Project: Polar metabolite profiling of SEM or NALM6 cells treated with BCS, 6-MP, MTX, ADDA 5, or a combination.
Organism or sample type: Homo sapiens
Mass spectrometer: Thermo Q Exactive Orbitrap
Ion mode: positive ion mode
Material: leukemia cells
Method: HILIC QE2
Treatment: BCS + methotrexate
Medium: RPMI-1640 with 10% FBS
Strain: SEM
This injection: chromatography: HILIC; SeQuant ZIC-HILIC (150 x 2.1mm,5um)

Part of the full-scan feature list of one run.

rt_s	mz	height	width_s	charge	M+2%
516	265.103	2.0e6	10	-	-
516	166.071	1.8e6	22	-	-
516	220.082	1.5e6	28	-	-
516	208.082	1.5e6	18	-	-
518	232.043	2.0e6	16	-	-
519	132.076	2.2e6	7	-	-
521	194.066	2.5e6	18	-	-
521	338.098	1.6e6	19	1	-
522	212.095	1.5e7	26	1	-
522	174.040	8.8e6	21	1	-
522	102.055	8.4e6	16	1	-
522	86.060	6.5e6	6	1	-
522	293.098	6.0e6	34	-	-
522	338.050	3.4e6	12	-	-
522	147.029	3.1e6	15	-	-
522	191.066	2.8e6	35	-	-
522	190.035	2.5e6	22	-	-
522	274.092	1.9e6	12	-	-
522	266.087	1.8e6	21	-	-
522	310.113	1.7e6	10	-	-
524	203.066	1.5e8	10	1	1
524	185.056	4.7e7	10	1	1
524	120.066	3.1e7	12	1	-
524	167.045	1.8e7	10	1	-
524	125.076	1.2e7	12	-	-
524	713.066	5.9e6	10	1	87
524	711.069	5.1e6	10	1	-
524	74.060	3.3e6	10	-	-
524	340.047	2.9e6	10	-	-
524	709.072	2.6e6	10	-	-
524	446.053	2.6e6	10	-	-
524	717.060	2.5e6	10	-	-
524	444.056	2.3e6	9	-	-
524	143.045	2.2e6	9	-	-
524	448.050	1.8e6	10	-	-
524	336.053	1.7e6	10	-	-
524	499.056	1.6e6	9	-	-
524	236.076	1.5e6	32	-	-
525	132.066	2.1e8	10	1	1
525	233.077	3.0e7	9	1	-
525	215.066	1.3e7	9	1	-
525	225.048	3.7e6	10	-	-
525	197.056	2.6e6	9	-	-
525	107.065	2.5e6	10	-	-
525	114.055	2.4e6	12	-	-
525	78.067	2.2e6	10	-	-
527	133.069	1.2e7	10	1	-
528	441.162	3.0e7	12	1	3
528	132.076	1.5e7	12	1	-
528	156.077	1.0e7	19	1	-
528	296.097	1.7e6	18	-	-
530	258.110	2.5e8	12	1	1
530	184.073	2.3e6	13	-	-
530	124.999	1.6e6	12	-	-
531	251.124	2.2e6	12	-	-
534	118.079	2.9e6	19	-	-
536	94.062	3.0e6	12	-	-
536	90.055	2.3e6	13	-	-
537	334.124	1.6e6	12	1	-
538	430.109	7.6e6	12	1	3
540	345.056	1.2e7	15	1	-
540	367.038	2.7e6	10	1	-
540	268.102	2.4e6	16	-	-
540	323.095	1.8e6	13	-	-
541	170.058	2.1e7	12	1	-
541	348.070	4.5e6	12	1	-
544	104.107	1.4e7	19	1	-
544	146.093	3.4e6	9	-	-
546	249.108	1.2e7	34	1	2
547	664.116	1.3e7	12	1	6
549	147.072	1.9e6	18	-	-
550	130.055	2.9e6	18	-	-
552	126.022	1.8e7	13	1	5
552	414.006	4.8e6	6	-	-
552	130.056	2.9e6	7	-	-
552	185.092	2.8e6	6	-	-
552	130.045	2.7e6	12	-	-
552	203.103	1.9e6	10	-	-
552	116.071	1.7e6	6	-	-
553	171.076	8.9e6	18	1	-
553	232.081	8.1e6	16	1	-
553	131.047	1.7e6	15	-	-
555	130.050	4.4e8	16	1	1
555	147.076	4.0e8	15	1	1
555	84.044	3.1e7	15	1	-
555	101.071	9.5e6	13	1	-
555	148.074	3.3e6	15	-	-
557	130.045	2.7e6	12	-	-
559	233.077	7.8e6	16	1	-
562	141.018	1.8e6	18	-	-
563	133.061	6.9e7	10	1	1
563	87.055	7.1e6	10	1	-
563	361.057	4.6e6	19	1	-
563	116.034	3.9e6	10	-	-
565	263.087	6.1e7	12	1	1
565	245.077	9.0e6	12	1	-
565	177.039	6.0e6	19	-	-
565	303.082	1.9e6	12	1	-
565	215.066	1.8e6	16	-	-
565	291.082	1.7e6	13	1	-
566	333.086	2.7e7	18	1	4
566	322.077	3.2e6	18	1	-
566	336.090	3.0e6	19	1	-
566	383.039	2.3e6	13	1	-
568	191.066	9.0e6	12	1	-
568	347.072	7.3e6	12	1	-
568	329.061	6.9e6	10	1	-
568	106.050	5.6e6	9	-	-
568	257.077	5.4e6	10	1	-
568	321.092	4.1e6	16	1	-
568	104.071	3.2e6	10	-	-
568	120.066	2.5e6	22	-	-
568	276.071	2.5e6	13	-	-
568	188.055	2.1e6	12	-	-
568	166.071	1.6e6	15	-	-
568	339.103	1.6e6	16	-	-
568	210.061	1.5e6	13	-	-
569	294.082	7.3e6	10	1	-
569	250.092	6.0e6	12	1	-
569	274.103	2.4e6	19	1	-
569	290.098	2.3e6	12	1	-
571	302.098	1.8e6	16	1	-
572	252.108	2.5e6	10	1	-
574	162.076	8.4e6	7	-	-
575	154.074	3.7e6	16	-	-
576	148.060	2.7e8	15	1	1
576	84.044	2.6e7	12	1	-
576	102.055	2.0e7	15	1	-
578	162.076	1.0e7	19	1	-
578	180.087	3.0e6	23	1	-
579	144.066	1.7e6	23	-	-
581	131.054	4.7e6	10	1	-
582	184.073	7.7e8	20	1	1
582	125.000	6.4e6	9	1	-
582	206.055	3.0e6	18	-	-
582	185.071	2.4e6	13	-	-
584	367.139	4.2e7	10	1	2
584	399.144	6.6e6	18	1	4
585	184.065	4.8e6	19	-	-
585	184.062	2.2e6	18	-	-
587	184.080	3.1e6	23	-	-
587	350.071	2.6e6	16	1	-
588	262.050	6.5e6	23	-	-
591	263.087	9.0e6	13	1	2
591	688.134	4.3e6	13	1	13
591	98.984	2.4e6	18	-	-
591	134.045	2.2e6	10	-	-
591	197.092	1.9e6	45	1	-
595	505.069	1.1e8	15	1	8
595	508.073	1.1e7	15	1	9
595	306.075	1.9e6	13	1	-
595	149.023	1.8e6	586	-	-
595	527.052	1.6e6	17	1	12
597	419.082	2.4e6	15	1	8
598	173.021	9.4e6	13	1	2
598	98.984	6.2e6	12	-	-
598	140.011	1.5e6	12	-	-
600	321.092	1.3e7	16	1	3
601	477.081	2.4e7	19	1	3
601	196.061	4.0e6	18	1	-
601	329.061	3.4e6	23	-	-
601	131.118	2.4e6	13	-	-
603	459.070	7.0e6	28	1	4
604	275.087	9.2e6	26	1	-
606	250.092	1.5e7	15	1	1
609	428.036	6.6e6	18	1	-
612	102.055	3.0e6	7	-	-
612	230.066	2.2e6	18	1	-
613	166.071	2.6e8	19	1	1
613	320.109	8.0e6	15	1	3
613	608.089	3.3e6	15	1	7
614	120.066	8.1e6	23	1	-
614	204.087	1.6e6	19	1	-
616	177.087	2.5e6	28	-	-
616	166.079	1.6e6	16	-	-
620	293.098	1.2e7	16	1	-
622	102.055	3.2e6	38	-	-
622	231.098	3.0e6	20	1	-
622	303.082	1.6e6	38	1	-
623	210.061	5.7e6	16	1	6
623	192.050	5.5e6	18	1	-
623	386.119	1.6e6	16	1	-
623	174.040	1.6e6	19	-	-
623	451.119	1.5e6	15	1	-
623	266.087	1.5e6	50	1	-
625	191.066	5.5e6	16	1	-
625	329.061	3.7e6	13	1	-
625	233.027	1.6e6	12	-	-
626	350.071	6.6e6	25	1	3
626	332.061	2.5e6	26	1	-
626	390.064	1.8e6	27	1	-
628	291.082	3.9e6	13	1	-
628	244.045	1.9e6	16	1	-
629	165.088	1.4e7	6	-	-
629	296.097	4.3e6	13	1	-
629	278.087	3.7e6	21	1	-
629	118.086	2.9e6	516	-	-
629	322.077	2.9e6	23	1	-
629	402.087	2.8e6	9	-	-
629	216.087	1.9e6	6	-	-
629	366.066	1.8e6	13	-	-
629	384.077	1.7e6	12	-	-
629	251.087	1.5e6	9	-	-
632	231.011	4.5e6	10	1	-
632	204.050	4.3e6	12	1	-
634	314.108	3.0e6	13	1	5
636	165.087	1.3e7	6	-	-
636	164.103	1.6e6	16	-	-
636	216.087	1.5e6	6	-	-
638	337.087	2.0e6	84	-	-
639	263.124	4.3e6	13	1	-
645	95.060	2.1e6	44	1	-
647	339.103	2.4e6	34	1	-
647	364.098	1.7e6	43	1	-
648	319.077	1.5e6	16	1	-
651	347.072	1.4e7	21	1	2
651	369.054	4.6e6	13	1	3
651	430.109	1.5e6	21	1	-
653	329.061	2.2e6	16	1	-
659	391.098	3.1e6	16	1	9
662	340.087	1.4e7	19	1	3
662	261.072	1.8e6	16	1	-
665	313.066	3.9e6	15	1	-
665	349.087	2.1e6	16	1	-
666	210.061	1.5e7	12	1	1
666	304.066	1.6e6	16	1	-
666	331.077	1.5e6	35	1	-
669	508.003	2.8e7	15	1	3
669	737.994	3.6e6	13	1	20
669	570.999	2.6e6	16	1	18
669	226.056	1.8e6	13	-	-
670	529.972	8.7e6	18	1	15
670	231.011	3.0e6	13	1	-
670	405.009	2.8e6	16	1	-
672	365.082	1.3e7	22	1	3
673	136.062	2.9e6	50	1	-
682	134.045	3.7e7	13	1	1
682	177.051	3.3e7	13	1	1
682	159.040	5.7e6	13	1	-
682	88.039	3.6e6	13	1	-
682	116.034	1.9e6	13	-	-
684	199.033	7.6e6	15	1	-
687	247.056	3.6e6	13	1	-
687	362.119	1.5e6	13	1	-
691	277.103	1.6e6	13	1	-
694	305.098	2.6e6	12	1	-
694	242.642	1.6e6	18	2	-
697	229.046	4.7e6	25	1	-
698	208.045	2.2e6	40	-	-
698	451.119	1.5e6	18	1	-
704	346.088	3.2e6	16	1	-
707	216.050	3.7e6	12	1	-
707	260.040	2.2e6	12	1	-
710	364.098	2.0e7	13	1	3
710	347.072	6.5e6	25	-	-
710	190.035	3.5e6	37	1	-
710	236.124	3.4e6	21	-	-
710	225.072	2.5e6	36	1	4
715	247.056	5.3e6	16	1	-
716	307.077	4.0e6	13	1	2
716	184.108	2.3e6	91	1	-
716	123.040	1.9e6	16	1	15
721	180.087	9.6e6	37	1	-
721	162.076	8.3e6	37	1	1
721	366.066	5.2e6	18	1	3
724	322.077	4.4e6	16	1	2
736	484.976	3.6e6	17	1	3
737	364.098	1.1e7	15	1	-
743	307.077	2.1e6	14	1	-
749	363.067	2.4e6	15	1	2
755	483.992	1.6e6	17	1	-
764	306.093	1.5e7	12	1	2
764	328.075	7.7e6	13	1	2
764	263.087	7.1e6	12	1	1
764	148.061	1.7e6	16	1	-
764	633.160	1.5e6	10	1	5
796	523.998	2.4e6	18	1	4
796	408.113	1.7e6	18	1	4
799	363.055	3.7e6	18	1	3
799	385.037	2.0e6	18	1	3
799	345.045	1.5e6	17	1	3
805	347.072	1.5e6	15	1	3
837	101.071	4.8e6	15	-	-
840	322.076	9.4e6	12	1	2
840	344.058	9.1e6	14	1	2
840	304.066	1.5e6	12	1	-
849	137.104	2.0e6	20	-	-
851	101.071	6.0e6	18	1	-
851	155.127	3.0e6	14	-	-
860	171.149	2.4e6	6	-	-
881	171.149	2.5e6	215	-	-
883	175.119	6.4e7	27	1	-
886	185.127	2.1e7	26	-	-
1011	176.103	2.3e6	36	1	-
1044	163.072	1.7e6	34	1	-
1070	165.087	2.3e7	36	1	1
1072	128.954	1.9e6	51	-	-
1120	128.947	2.0e6	14	-	-
1120	146.165	1.9e6	133	-	-
1122	296.918	6.2e6	32	-	-
1122	420.867	4.1e6	25	-	-
1122	720.774	4.0e6	23	-	-
1122	341.885	3.8e6	29	-	-
1122	782.774	3.6e6	23	-	-
1122	130.958	3.1e6	15	-	-
1122	760.792	2.5e6	25	-	-
1122	236.922	2.1e6	30	-	-
1122	780.801	1.5e6	20	-	-
1123	486.839	3.1e7	25	1	-
1123	658.774	1.1e7	22	1	4
1123	764.737	4.3e6	22	1	5
1123	822.793	3.4e6	23	1	-
1123	804.758	2.7e6	22	1	9
1123	800.811	2.5e6	23	1	-
1123	541.820	1.9e6	20	-	-
1123	826.739	1.9e6	23	-	-
1123	749.800	1.8e6	14	-	-
1125	380.874	7.5e7	28	1	2
1125	446.846	5.4e7	25	1	3
1125	168.946	4.1e7	33	-	-
1125	552.811	2.7e7	25	1	4
1125	402.882	1.2e7	28	1	-
1125	314.902	8.7e6	26	1	-
1125	636.792	8.0e6	25	1	5
1125	698.792	5.7e6	23	1	5
1125	464.882	4.5e6	28	-	-
1125	698.765	4.0e6	23	1	-
1125	548.866	3.4e6	20	1	-
1125	358.892	2.7e6	26	-	-
1125	884.793	2.5e6	20	1	-
1125	499.828	2.2e6	23	1	-
1125	990.758	2.1e6	23	1	-
1125	665.820	1.8e6	20	-	-
1125	707.810	1.8e6	16	1	-
1125	605.792	1.6e6	20	-	-
1125	718.801	1.6e6	16	-	-
1125	550.838	1.5e6	22	-	-
1126	128.953	5.2e8	33	1	1
1126	274.910	1.6e8	29	1	2
1126	234.918	1.5e8	32	1	-
1126	340.882	1.1e8	28	-	-
1126	424.864	1.4e7	28	-	-
1126	318.900	1.3e7	28	1	2
1126	592.803	1.2e7	25	1	12
1126	530.829	9.4e6	25	1	5
1126	508.847	8.8e6	25	1	-
1126	592.829	7.9e6	25	-	-
1126	570.847	7.8e6	25	-	-
1126	614.810	7.7e6	23	1	4
1126	676.810	7.1e6	23	1	4
1126	654.829	7.0e6	22	1	3
1126	486.864	6.1e6	26	1	-
1126	738.811	4.2e6	20	1	6
1126	632.846	4.2e6	25	1	-
1126	906.776	4.2e6	22	1	-
1126	716.829	3.6e6	22	-	-
1126	354.895	2.8e6	26	-	-
1126	928.758	2.3e6	23	1	-
1126	844.774	2.2e6	23	-	-
1126	742.756	2.1e6	23	-	-
1126	526.883	1.9e6	26	-	-
1126	634.819	1.9e6	17	-	-
1126	466.842	1.8e6	25	-	-
1126	696.819	1.6e6	20	-	-
1126	612.837	1.5e6	19	1	-
1127	252.928	4.3e6	30	-	-
1127	380.900	2.6e6	28	-	-
1127	968.775	2.5e6	22	1	-
1129	208.939	8.1e6	32	-	-
1129	342.886	2.2e6	26	-	-
1129	623.828	1.6e6	19	1	-
1130	128.948	3.7e6	29	-	-
1130	581.838	1.7e6	22	-	-
1130	656.802	1.5e6	23	-	-
1132	212.936	1.6e6	30	-	-
1135	128.949	3.6e6	12	-	-
1139	128.957	3.7e6	33	-	-
1152	171.149	2.8e6	120	-	-
1155	290.884	4.3e6	14	1	6
1155	356.855	2.3e6	12	1	7
1155	396.848	1.5e6	10	1	4
1157	144.927	2.5e7	17	1	6
1157	250.891	5.8e6	14	1	6
1157	184.920	2.0e6	14	-	-
1160	306.858	2.3e6	12	1	12
1161	266.865	3.4e6	14	1	14
1163	78.956	1.9e6	27	-	-
1163	178.873	1.9e6	6	-	-
1164	322.832	1.5e6	15	1	20
1166	282.839	2.5e6	24	1	22
1167	160.901	2.3e7	18	1	15
1172	176.875	1.7e7	24	1	22
1172	298.813	2.0e6	29	1	27
1173	94.930	5.3e6	17	-	-
1195	144.928	3.4e6	11	-	-
